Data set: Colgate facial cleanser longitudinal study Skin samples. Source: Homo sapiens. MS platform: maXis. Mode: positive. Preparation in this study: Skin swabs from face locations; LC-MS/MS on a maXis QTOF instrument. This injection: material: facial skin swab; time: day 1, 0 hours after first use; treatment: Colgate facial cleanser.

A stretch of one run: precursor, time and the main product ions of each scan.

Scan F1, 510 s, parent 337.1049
(97.0965 68)
(153.0859 62)
(156.1375 63)
(167.1382 63)
(196.1279 68)
(226.2167 68)
(321.3106 93)
(335.1723 90)
(335.2035 100)
(335.2514 63)

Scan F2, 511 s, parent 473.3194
(95.0894 33)
(249.0919 55)
(249.1129 47)
(305.1298 41)
(361.1854 97)
(362.1863 45)
(417.2488 73)
(471.2779 46)
(471.3386 42)
(473.3247 100)

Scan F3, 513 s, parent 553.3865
(115.1134 9)
(117.0938 4)
(173.1548 13)
(214.1557 3)
(231.1978 4)
(243.1792 5)
(272.2057 5)
(551.4133 4)
(551.6376 5)
(553.3894 100)

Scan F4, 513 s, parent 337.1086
(96.0926 5)
(97.0672 6)
(111.0845 6)
(207.1017 6)
(321.3250 6)
(335.1330 7)
(335.1732 7)
(335.2102 11)
(335.2701 9)
(337.1129 100)

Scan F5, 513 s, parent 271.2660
(85.1029 10)
(89.0653 13)
(111.1226 15)
(149.1314 10)
(205.1790 12)
(236.0891 11)
(243.2315 94)
(244.2406 25)
(261.2383 12)
(271.2649 100)

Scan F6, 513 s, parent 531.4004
(115.0720 16)
(115.1117 35)
(117.0923 100)
(173.1570 63)
(175.1381 78)
(233.1688 29)
(234.1768 15)
(291.2326 29)
(349.2566 14)
(531.4081 18)

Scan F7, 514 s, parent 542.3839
(81.0319 12)
(115.1114 100)
(117.0889 45)
(173.1521 80)
(175.1353 26)
(214.1583 11)
(231.1938 25)
(233.1764 23)
(255.1569 12)
(291.2251 12)

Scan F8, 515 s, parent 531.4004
(115.1130 43)
(117.0914 100)
(118.0905 22)
(123.1144 11)
(173.1519 84)
(175.1274 36)
(233.1720 23)
(291.2069 18)
(457.3636 13)
(529.3176 13)

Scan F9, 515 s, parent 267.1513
(166.0794 40)
(179.0665 100)
(217.1990 62)
(250.2915 30)
(265.1198 29)

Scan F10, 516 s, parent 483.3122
(183.1405 7)
(193.1243 12)
(207.1380 7)
(223.2224 7)
(233.1184 7)
(239.1721 13)
(253.0859 7)
(480.3188 7)
(481.3037 7)
(483.3080 100)

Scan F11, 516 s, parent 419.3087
(138.0894 19)
(141.1647 25)
(169.1140 16)
(172.1520 21)
(217.1951 20)
(295.1808 22)
(305.2103 15)
(371.2461 13)
(417.2164 19)
(419.3026 100)

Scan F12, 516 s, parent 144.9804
(100.0822 8)
(103.9575 23)
(121.9658 87)
(122.0804 3)
(124.9714 5)
(131.9603 24)
(144.9833 100)

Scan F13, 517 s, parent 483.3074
(109.1001 5)
(179.1091 5)
(196.1331 5)
(229.1445 6)
(265.1092 4)
(281.2494 6)
(282.2167 4)
(480.5467 4)
(481.2430 6)
(483.3061 100)

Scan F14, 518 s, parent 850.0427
(227.9256 12)
(348.9682 10)
(447.2034 9)
(451.9580 17)
(675.9867 18)
(807.9316 37)
(807.9916 100)
(809.0040 22)
(847.6439 14)
(850.0319 39)

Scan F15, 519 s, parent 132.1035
(86.0954 27)
(121.9754 18)
(132.1006 100)

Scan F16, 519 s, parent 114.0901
(113.0902 11)
(114.0917 100)

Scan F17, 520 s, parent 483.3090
(87.0444 7)
(110.0621 9)
(111.0822 11)
(201.1517 10)
(239.2333 8)
(424.1884 7)
(465.4153 9)
(481.2080 9)
(481.2720 13)
(483.3073 100)

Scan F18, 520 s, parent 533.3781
(251.1176 9)
(273.1905 14)
(277.1555 9)
(280.2617 36)
(283.2070 10)
(297.2573 12)
(298.2691 14)
(531.3754 20)
(531.4163 10)
(533.3764 100)

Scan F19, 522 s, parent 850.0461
(143.1096 5)
(245.9473 6)
(297.9223 6)
(339.9362 6)
(446.0125 6)
(543.9569 8)
(563.9727 7)
(808.0035 100)
(808.9830 13)
(847.5960 13)

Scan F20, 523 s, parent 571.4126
(81.0294 19)
(115.1122 92)
(116.1132 14)
(117.0904 48)
(173.1541 100)
(175.1337 30)
(214.1549 22)
(231.1976 30)
(233.1756 22)
(243.1774 17)

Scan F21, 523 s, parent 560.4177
(115.0768 13)
(115.1110 74)
(117.0910 100)
(173.1534 87)
(174.1581 17)
(175.1315 81)
(231.1938 18)
(233.1749 63)
(291.2155 23)
(349.2638 13)

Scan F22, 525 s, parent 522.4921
(99.0489 41)
(171.1197 36)
(175.1060 39)
(242.2827 36)
(262.2699 40)
(263.1986 46)
(280.2661 100)
(284.2690 62)
(505.4815 54)
(519.3718 42)

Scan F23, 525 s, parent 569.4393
(81.0333 11)
(115.1084 57)
(117.0891 42)
(173.1500 100)
(174.1544 17)
(175.1300 27)
(214.1548 10)
(231.1897 32)
(233.1725 23)
(291.2199 10)

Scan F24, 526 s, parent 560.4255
(101.0944 34)
(115.0796 24)
(115.1136 47)
(117.0905 87)
(171.1294 22)
(173.1562 32)
(175.1259 100)
(233.1757 30)
(291.2118 26)
(558.4350 28)

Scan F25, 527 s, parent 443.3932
(121.0984 78)
(123.1225 86)
(137.1410 76)
(149.1440 72)
(165.0842 66)
(169.1464 68)
(181.0736 82)
(195.1832 73)
(425.3757 100)
(427.4109 79)

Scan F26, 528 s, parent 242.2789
(97.0722 62)
(101.0578 100)
(148.0051 20)
(153.0975 95)
(183.0728 64)
(188.1210 95)
(200.2241 78)
(201.1810 50)
(202.2139 95)
(208.0795 75)

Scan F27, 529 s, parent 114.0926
(77.0324 100)

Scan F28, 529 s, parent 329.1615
(155.1786 25)
(163.1309 21)
(197.0804 51)
(254.1427 31)
(285.2721 25)
(286.2764 45)
(287.2917 49)
(311.2239 21)
(327.1901 58)
(329.1608 100)

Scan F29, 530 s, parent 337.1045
(111.1141 50)
(124.0813 40)
(207.9995 39)
(226.2340 38)
(283.2188 44)
(314.0363 38)
(322.3293 44)
(335.1159 44)
(335.2043 100)
(335.2397 58)

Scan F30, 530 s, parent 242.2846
(97.0690 10)
(242.2867 100)

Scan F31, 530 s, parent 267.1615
(99.1189 79)
(115.0762 51)
(149.0975 61)
(189.1275 100)
(200.0910 55)
(210.0886 56)
(221.2298 69)
(247.1757 17)

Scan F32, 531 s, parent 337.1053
(109.0986 11)
(137.0553 9)
(163.1459 9)
(184.1588 6)
(195.1319 6)
(233.1491 6)
(321.3040 7)
(321.3267 10)
(335.2074 15)
(337.1005 100)

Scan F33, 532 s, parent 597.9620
(101.0962 13)
(115.1091 44)
(117.0887 57)
(173.1517 100)
(175.1318 40)
(214.1559 19)
(231.1927 31)
(232.1925 10)
(233.1709 33)
(289.2314 14)

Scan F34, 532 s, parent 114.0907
(113.0740 16)
(113.0936 12)
(114.0557 17)
(114.0912 100)

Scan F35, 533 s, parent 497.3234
(95.0942 50)
(107.0933 48)
(175.1320 52)
(267.0679 53)
(275.8160 45)
(413.9796 51)
(463.3046 57)
(494.5392 48)
(495.4229 61)
(495.5823 100)

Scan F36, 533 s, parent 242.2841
(99.1131 100)
(182.0293 35)
(225.1555 74)

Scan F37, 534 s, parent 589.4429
(101.0971 8)
(115.1099 61)
(117.0897 100)
(173.1531 71)
(175.1331 50)
(176.1366 9)
(231.1904 10)
(233.1729 38)
(291.2195 14)
(349.2729 8)

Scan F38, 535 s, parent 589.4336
(101.0923 13)
(115.0713 17)
(115.1102 74)
(117.0887 100)
(173.1505 92)
(174.1538 17)
(175.1304 66)
(231.1889 16)
(233.1726 48)
(291.2054 19)

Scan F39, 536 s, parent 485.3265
(171.1440 29)
(210.0838 21)
(229.1392 19)
(241.2290 27)
(253.2624 18)
(255.1266 21)
(271.1077 18)
(294.1684 27)
(483.3752 32)
(485.3274 100)

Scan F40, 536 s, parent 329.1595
(109.1039 31)
(111.0892 25)
(121.0963 24)
(145.1103 26)
(205.0200 34)
(267.1685 28)
(269.2180 23)
(327.1387 21)
(327.2502 19)
(329.1581 100)

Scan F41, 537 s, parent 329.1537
(139.0768 100)
(155.1332 31)
(157.1113 31)
(165.1205 48)
(183.0602 45)
(267.1504 57)
(270.2704 37)
(327.1819 48)
(327.2497 33)
(327.3498 49)

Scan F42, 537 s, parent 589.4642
(99.0824 19)
(115.0760 24)
(115.1092 73)
(116.1134 21)
(117.0902 99)
(173.1510 92)
(175.1289 100)
(233.1745 49)
(291.2155 24)
(307.1800 18)

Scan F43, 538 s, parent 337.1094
(93.0612 75)
(109.0931 55)
(169.0796 68)
(184.1741 98)
(233.1699 58)
(265.1375 57)
(319.2061 98)
(321.3141 100)
(335.1806 74)
(335.2213 53)

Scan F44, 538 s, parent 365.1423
(163.1053 100)
(173.1775 58)
(179.1827 72)
(193.1297 65)
(202.0072 81)
(204.1550 56)
(235.1759 59)
(321.1695 57)
(349.3347 60)
(350.3878 64)

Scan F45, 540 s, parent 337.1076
(83.0727 30)
(107.0887 25)
(151.1139 30)
(154.0863 28)
(165.0987 26)
(319.2821 33)
(321.2079 27)
(335.2055 54)
(335.2382 25)
(337.1113 100)

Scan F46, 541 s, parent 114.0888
(114.0553 9)
(114.0710 13)
(114.0940 100)

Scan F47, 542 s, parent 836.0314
(115.1108 48)
(133.0965 28)
(173.1584 27)
(174.1576 47)
(233.1872 29)
(317.9418 31)
(429.2854 35)
(779.6709 27)
(808.0067 99)
(836.0328 100)

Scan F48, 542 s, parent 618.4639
(101.0977 14)
(115.0757 17)
(115.1135 79)
(117.0918 100)
(173.1554 96)
(174.1587 12)
(175.1348 70)
(231.1954 11)
(233.1761 37)
(291.2214 18)

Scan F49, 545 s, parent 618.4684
(101.0958 11)
(115.1109 82)
(117.0902 100)
(173.1511 77)
(174.1536 10)
(175.1306 66)
(231.1913 13)
(233.1707 45)
(291.2134 21)
(349.2519 16)

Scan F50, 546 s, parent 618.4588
(101.0957 15)
(115.0742 11)
(115.1114 68)
(117.0905 100)
(173.1518 83)
(174.1559 12)
(175.1305 77)
(231.1920 13)
(233.1734 50)
(291.2147 20)

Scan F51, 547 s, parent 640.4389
(95.0869 36)
(97.0633 31)
(115.1083 41)
(173.1506 100)
(175.1331 39)
(195.1244 34)
(231.1903 38)
(231.2126 35)
(232.2151 38)
(638.4692 31)

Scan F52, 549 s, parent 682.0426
(115.0790 59)
(117.0961 70)
(132.1012 27)
(157.1240 54)
(175.1324 28)
(258.1784 34)
(597.9559 100)
(639.9880 37)
(640.0052 40)
(679.4517 27)

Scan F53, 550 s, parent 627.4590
(101.0955 14)
(115.1122 53)
(117.0912 56)
(173.1551 100)
(175.1351 40)
(231.1970 11)
(233.1749 24)
(291.2195 28)
(349.2689 9)
(369.2682 13)

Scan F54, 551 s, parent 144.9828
(121.9672 65)
(121.9955 3)
(122.0790 2)
(144.9810 100)

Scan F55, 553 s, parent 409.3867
(123.1195 100)
(177.1613 68)
(187.1562 59)
(195.1117 64)
(203.1891 93)
(231.2255 64)
(243.2121 60)
(327.3204 66)
(353.3285 57)
(391.3291 65)

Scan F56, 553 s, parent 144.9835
(85.0612 4)
(103.9541 18)
(121.9624 87)
(131.9611 29)
(144.9802 100)

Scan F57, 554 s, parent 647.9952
(115.1113 80)
(117.0896 92)
(173.1514 100)
(174.1523 10)
(175.1303 75)
(231.1921 16)
(233.1711 46)
(291.2143 21)
(349.2549 19)
(407.2912 11)

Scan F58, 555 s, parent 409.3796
(97.1028 84)
(137.1359 68)
(149.1296 54)
(159.1165 87)
(163.1540 71)
(187.1473 61)
(191.1817 64)
(203.1826 86)
(243.2128 100)
(271.2394 59)

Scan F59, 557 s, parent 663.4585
(173.1541 31)
(327.0831 46)
(383.1471 57)
(439.2169 73)
(440.2151 25)
(495.2728 92)
(496.2643 46)
(551.3239 57)
(607.3849 39)
(663.4668 100)

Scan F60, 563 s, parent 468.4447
(127.1560 16)
(163.1624 20)
(202.1761 18)
(226.2130 100)
(227.2231 33)
(240.2272 36)
(244.2131 38)
(244.2494 21)
(323.1392 15)
(468.4387 25)

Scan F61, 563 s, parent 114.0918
(113.0616 6)
(114.0921 100)
(114.1169 15)

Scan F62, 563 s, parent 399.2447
(113.0631 84)
(165.1470 88)
(199.0322 73)
(215.9447 71)
(227.1275 77)
(255.1894 66)
(299.1244 69)
(299.1899 92)
(363.2231 64)
(397.3280 100)

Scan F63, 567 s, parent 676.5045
(115.0744 15)
(115.1119 67)
(117.0904 93)
(173.1513 100)
(174.1563 13)
(175.1304 78)
(231.1912 16)
(233.1752 46)
(291.2192 17)
(349.2621 15)

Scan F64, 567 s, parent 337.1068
(97.0653 21)
(123.0463 29)
(179.1093 15)
(191.1859 53)
(195.1268 28)
(212.2065 25)
(291.1798 37)
(291.2107 23)
(335.1810 25)
(337.1089 100)

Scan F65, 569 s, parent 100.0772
(100.0498 4)
(100.0772 100)
(100.1079 13)

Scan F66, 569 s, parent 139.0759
(139.0823 100)
(139.1185 30)
(139.4916 5)

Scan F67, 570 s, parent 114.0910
(114.0765 26)
(114.0974 100)

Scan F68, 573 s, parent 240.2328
(142.9385 13)
(151.1162 20)
(163.0736 10)
(177.9943 5)
(181.1295 24)
(200.0381 14)
(222.1137 14)
(240.2344 100)

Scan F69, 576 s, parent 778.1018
(101.0941 22)
(253.2327 20)
(561.9719 20)
(693.9050 42)
(693.9608 98)
(694.0107 100)
(694.9735 18)
(695.0226 19)
(736.0365 54)
(736.0976 31)

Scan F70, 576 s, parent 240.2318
(99.0779 70)
(123.0800 57)
(130.0917 23)
(149.1261 78)
(181.1248 81)
(185.1332 93)
(194.1110 100)

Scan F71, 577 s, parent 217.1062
(97.1053 15)
(194.9579 14)
(199.1721 8)
(217.1059 100)

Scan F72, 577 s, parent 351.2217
(95.0869 21)
(100.1206 20)
(101.0638 14)
(165.1300 17)
(175.1001 22)
(181.0758 15)
(223.1006 18)
(261.2137 17)
(349.2144 25)
(351.2213 100)

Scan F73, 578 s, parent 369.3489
(101.0589 46)
(147.1219 100)
(161.1315 67)
(175.1499 53)
(183.0650 43)
(259.2265 40)
(273.2615 44)
(349.2113 44)
(353.3310 44)
(367.1833 50)

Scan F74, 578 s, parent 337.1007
(89.0519 86)
(103.0699 81)
(154.1251 59)
(184.1562 53)
(203.1364 68)
(255.1884 57)
(259.0600 53)
(321.3416 52)
(335.1820 100)
(335.2513 50)

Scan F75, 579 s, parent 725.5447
(115.1126 13)
(173.1511 32)
(231.1875 7)
(243.1709 8)
(289.2340 7)
(371.2498 6)
(645.4830 6)
(663.4257 6)
(723.5486 6)
(725.5414 100)

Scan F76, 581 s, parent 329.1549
(113.0579 20)
(116.9719 27)
(144.0804 21)
(149.0522 24)
(169.1153 31)
(207.1372 27)
(223.0809 20)
(283.1349 26)
(299.1588 28)
(329.1555 100)

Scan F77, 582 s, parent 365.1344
(87.0488 100)
(118.0891 86)
(181.0823 88)
(220.1373 74)
(243.0823 95)
(258.9734 99)
(289.0982 75)
(345.2628 58)
(349.2276 72)
(363.1680 72)

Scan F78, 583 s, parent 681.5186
(250.2383 10)
(264.2749 10)
(321.1632 13)
(384.2590 9)
(569.2672 10)
(597.9221 21)
(662.5958 13)
(662.6287 12)
(678.6394 8)
(681.5093 100)

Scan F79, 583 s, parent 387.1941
(97.0558 14)
(99.0413 15)
(109.1026 17)
(169.0885 14)
(265.2496 17)
(269.1710 16)
(325.1447 19)
(385.2325 24)
(385.2694 14)
(387.1947 100)

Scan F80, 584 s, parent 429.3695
(127.0306 22)
(147.0765 21)
(165.0929 39)
(166.0924 17)
(187.1122 16)
(199.1078 17)
(297.2180 17)
(369.1646 17)
(427.2968 46)
(429.3656 100)

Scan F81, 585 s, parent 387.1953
(97.0630 19)
(111.0445 21)
(201.0840 21)
(233.0461 21)
(249.1811 27)
(299.0678 19)
(330.1701 41)
(341.1843 19)
(342.1988 23)
(387.1991 100)

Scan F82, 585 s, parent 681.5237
(185.1519 21)
(253.2775 31)
(264.2657 22)
(325.1664 25)
(365.1359 19)
(597.9277 24)
(662.6392 28)
(663.6177 22)
(679.4077 24)
(681.5233 100)

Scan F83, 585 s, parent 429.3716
(163.1176 58)
(165.0909 100)
(166.0965 83)
(191.1128 67)
(221.0725 36)
(247.1484 56)
(297.1950 58)
(318.2574 38)
(427.2408 36)
(427.3063 69)

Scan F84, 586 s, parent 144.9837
(103.9578 31)
(104.0782 12)
(104.9538 12)
(121.9690 100)
(122.9742 7)
(131.9610 23)
(144.9850 84)

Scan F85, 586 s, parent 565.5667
(262.2389 8)
(281.2989 42)
(282.2775 88)
(299.3068 38)
(309.3264 23)
(310.3152 75)
(327.3309 33)
(550.5214 8)
(563.3198 11)
(565.5728 100)

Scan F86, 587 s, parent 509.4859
(225.2279 10)
(226.2196 71)
(226.2530 11)
(244.2298 50)
(254.2478 100)
(255.2504 26)
(271.2853 11)
(272.2626 20)
(282.2761 35)
(299.3295 9)

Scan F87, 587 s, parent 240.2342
(85.0989 91)
(97.0669 94)
(146.0884 58)
(159.1231 100)
(166.1039 67)
(181.1195 96)
(203.1579 99)
(221.1815 78)
(222.1541 25)

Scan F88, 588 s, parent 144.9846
(105.9469 8)
(121.9661 71)
(122.9721 5)
(123.9742 9)
(131.9669 22)
(144.9816 100)

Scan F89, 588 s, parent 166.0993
(120.0834 11)
(124.0769 5)
(149.0631 14)
(166.0972 100)

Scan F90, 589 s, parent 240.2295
(109.1035 66)
(123.0806 61)
(125.0926 73)
(147.1169 69)
(152.0650 100)
(163.1119 50)
(183.0916 57)
(200.2075 69)
(222.1190 70)
(222.1609 47)

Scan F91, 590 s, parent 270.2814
(123.0868 61)
(126.8390 19)
(157.0788 60)
(195.1077 34)
(233.0441 44)
(233.1441 44)
(253.1153 100)

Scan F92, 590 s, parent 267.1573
(135.1158 25)
(186.0945 15)
(187.0589 12)
(195.1113 18)
(199.1478 16)
(213.8804 8)
(231.2203 23)
(233.1126 11)
(267.1602 100)

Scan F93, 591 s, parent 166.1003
(80.9539 3)
(110.0809 10)
(121.1021 15)
(124.0921 35)
(166.0965 100)

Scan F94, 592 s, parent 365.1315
(124.0888 6)
(177.0830 5)
(192.0816 4)
(210.8859 4)
(243.0259 5)
(249.1220 7)
(251.0384 10)
(363.1683 7)
(363.2693 5)
(365.1277 100)

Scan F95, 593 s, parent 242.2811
(165.1270 87)
(184.1201 100)
(205.1912 76)

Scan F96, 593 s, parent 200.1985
(137.9593 75)
(154.9825 100)
(174.9774 66)
(177.9590 75)
(190.0036 53)
(198.0985 80)

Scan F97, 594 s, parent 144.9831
(103.9632 2)
(116.9507 3)
(121.9628 100)
(122.9679 6)
(123.9666 2)
(131.9618 11)
(132.9602 3)
(144.9798 87)

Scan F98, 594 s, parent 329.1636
(97.0895 54)
(162.9092 41)
(165.9172 64)
(181.0756 50)
(192.9872 100)
(227.1426 51)
(255.1028 90)
(271.0957 47)
(327.1906 52)
(327.2274 80)

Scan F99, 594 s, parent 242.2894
(121.0893 67)
(121.1042 62)
(159.0643 100)
(163.1081 81)
(170.0818 95)
(183.0351 97)
(240.0472 74)

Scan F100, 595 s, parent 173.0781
(111.0486 17)
(173.0792 100)

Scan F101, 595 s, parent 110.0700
(82.9371 9)
(100.9480 9)
(110.0739 100)

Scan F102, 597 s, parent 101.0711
(90.9470 4)
(101.0690 100)

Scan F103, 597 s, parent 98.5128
(87.0062 92)
(88.9533 45)
(90.9480 100)
(92.9503 99)

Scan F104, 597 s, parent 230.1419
(114.9725 5)
(134.1646 5)
(147.9595 5)
(149.0968 6)
(165.9666 8)
(183.9636 6)
(187.9790 5)
(189.1172 8)
(190.1039 5)
(230.1438 100)

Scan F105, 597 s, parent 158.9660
(97.9627 54)
(113.9559 52)
(114.9745 55)
(115.9824 89)
(117.9667 45)
(125.9675 56)
(128.9505 75)
(133.9860 34)
(141.9550 100)
(146.9611 41)

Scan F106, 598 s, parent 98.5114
(78.0037 26)
(81.9365 19)
(84.9528 9)
(87.0048 100)
(88.0078 39)
(89.0082 38)
(90.9388 14)
(90.9523 17)
(96.0132 70)
(97.0102 39)

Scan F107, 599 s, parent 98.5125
(77.9924 22)
(86.0041 30)
(87.0069 100)
(88.0048 31)
(90.9471 45)
(91.9589 24)
(96.0109 45)
